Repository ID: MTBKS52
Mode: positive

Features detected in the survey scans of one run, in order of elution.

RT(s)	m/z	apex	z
1080	134.471	2.1e1	-
1080	740.553	1.1e1	-
1080	506.720	1.0e1	-
1080	414.739	5.5e1	-
1080	490.716	2.4e1	-
1080	127.455	1.9e1	-
1080	173.950	1.3e1	-
1080	121.960	1.3e1	-
1080	194.915	1.3e1	-
1081	241.880	5.5e1	-
1081	236.942	4.2e1	-
1081	486.747	1.9e1	-
1081	140.991	1.4e1	-
1081	125.973	1.3e1	-
1081	306.871	1.9e1	-
1081	654.614	1.7e1	-
1081	136.457	1.6e1	-
1081	533.716	1.4e1	-
1082	165.445	6.4e1	-
1082	105.958	1.8e1	-
1082	427.760	1.8e1	-
1082	187.954	1.3e1	-
1082	332.874	1.7e1	-
1082	117.964	1.5e1	-
1083	293.844	6.6e1	-
1083	310.847	6.5e1	-
1083	410.767	3.3e1	-
1083	126.964	2.9e1	-
1083	110.515	2.8e1	-
1083	335.875	2.2e1	-
1083	125.469	2.3e1	-
1084	455.762	3.0e1	-
1084	134.475	2.2e1	-
1084	172.956	1.7e1	-
1084	180.988	1.0e1	-
1084	263.855	2.8e1	-
1084	652.619	1.4e1	-
1084	111.521	1.1e1	-
1085	607.629	1.6e1	-
1085	225.894	1.4e1	-
1085	220.884	1.3e1	-
1085	556.697	1.1e1	-
1085	138.969	1.3e1	-
1085	480.720	1.1e1	-
1086	142.961	6.8e1	-
1086	149.950	3.4e1	-
1086	185.918	2.2e1	-
1086	125.966	1.7e1	-
1086	387.831	1.1e1	-
1086	180.988	1.0e1	-
1086	293.841	6.7e1	-
1087	363.789	3.7e1	-
1087	151.945	1.6e1	-
1087	117.935	2.5e1	-
1087	144.935	2.3e1	-
1087	117.958	1.5e1	-
1088	143.957	4.3e1	-
1088	195.912	1.8e1	-
1088	241.385	1.1e1	-
1089	415.750	1.8e1	-
1089	445.723	1.1e1	-
1089	147.961	2.9e1	-
1089	131.973	2.1e1	-
1089	369.761	1.5e1	1
1090	115.969	6.3e1	-
1090	338.837	4.9e1	-
1090	145.935	4.1e1	-
1091	140.998	1.6e1	-
1091	275.883	2.3e1	-
1092	184.983	2.4e1	-
1092	217.854	1.6e1	-
1092	172.951	1.1e1	-
1092	145.928	3.6e1	-
1092	318.783	1.8e1	-
1093	241.881	2.5e1	-
1093	259.887	2.5e1	-
1093	230.884	1.3e1	-
1093	137.976	1.2e1	-
1094	293.841	3.0e1	-
1095	236.940	1.6e1	-
1096	275.889	2.6e1	-
1096	234.946	3.9e1	-
1096	149.952	2.5e1	-
1096	244.867	1.3e1	-
1097	263.861	3.7e1	-
1097	146.934	1.7e1	-
1098	142.958	4.4e1	-
1098	144.936	1.3e1	-
1098	210.918	1.0e1	-
1099	135.942	1.3e1	-
1100	145.928	3.5e1	-
1100	125.963	1.0e1	-
1101	131.962	1.0e1	-
1102	146.937	1.2e1	-
1102	310.844	2.4e1	-
1102	263.863	2.3e1	-
1102	287.883	2.1e1	-
1102	241.881	1.7e1	-
1103	303.887	1.1e1	-
1104	112.957	2.2e1	-
1104	107.946	1.5e1	-
1104	154.965	2.8e1	-
1105	145.929	4.6e1	-
1105	143.955	3.5e1	-
1105	135.946	2.3e1	-
1105	293.841	2.0e1	-
1106	334.856	1.6e1	-
1107	303.875	1.8e1	-
1109	258.881	4.1e1	-
1109	139.965	2.9e1	-
1109	140.995	1.0e1	-
1109	117.935	4.7e1	-
1109	159.967	3.5e1	-
1110	193.921	3.8e1	-
1111	186.954	3.7e1	-
1111	112.952	1.2e1	-
1114	263.860	2.5e1	-
1116	193.922	3.2e1	-
1116	114.966	2.3e1	-
1117	182.981	2.1e1	-
1117	111.972	1.4e1	-
1119	263.860	2.1e1	-
1119	159.966	2.9e1	-
1119	262.853	1.2e1	-
1120	100.930	2.3e1	-
1121	408.791	1.2e1	-
1123	107.950	1.8e1	-
1123	263.862	1.8e1	-
1124	143.955	3.5e1	-
1124	111.968	1.0e1	-
1125	118.941	6.7e1	-
1125	159.965	2.2e1	-
1126	142.956	2.5e1	-
1126	146.935	2.2e1	-
1127	139.964	2.7e1	-
1127	114.973	1.9e1	-
1127	246.859	1.7e1	-
1128	338.828	1.2e1	-
1129	145.925	3.7e1	-
1130	112.959	1.2e1	-
1130	135.943	3.5e1	-
1131	107.951	2.3e1	-
1131	142.967	1.9e1	-
1133	146.939	2.1e1	1
1134	130.962	3.7e1	-
1136	139.958	1.7e1	-
1137	263.860	1.5e1	-
1137	135.947	3.3e1	-
1139	130.965	4.1e1	-
1139	186.959	3.4e1	-
1139	146.934	2.8e1	-
1140	145.929	4.6e1	-
1140	146.940	2.2e1	-
1141	143.956	3.4e1	-
1141	135.943	4.3e1	-
1142	117.934	4.8e1	-
1143	139.967	1.7e1	-
1144	130.967	3.5e1	1
1145	145.927	4.1e1	-
1145	100.929	1.6e1	-
1145	159.963	1.3e1	-
1146	100.933	2.1e1	-
1147	258.880	2.6e1	-
1147	163.939	2.1e1	-
1147	146.936	1.5e1	-
1148	139.960	2.4e1	-
1149	182.972	1.1e1	-
1150	143.959	2.6e1	-
1150	263.866	1.3e1	-
1151	130.967	3.4e1	-
1152	107.951	2.1e1	-
1152	139.967	2.0e1	-
1153	145.931	4.4e1	-
1154	130.965	3.3e1	-
1157	143.954	2.4e1	-
1157	114.964	1.5e1	-
1159	139.961	2.0e1	-
1162	107.947	2.7e1	-
1165	143.957	2.2e1	-
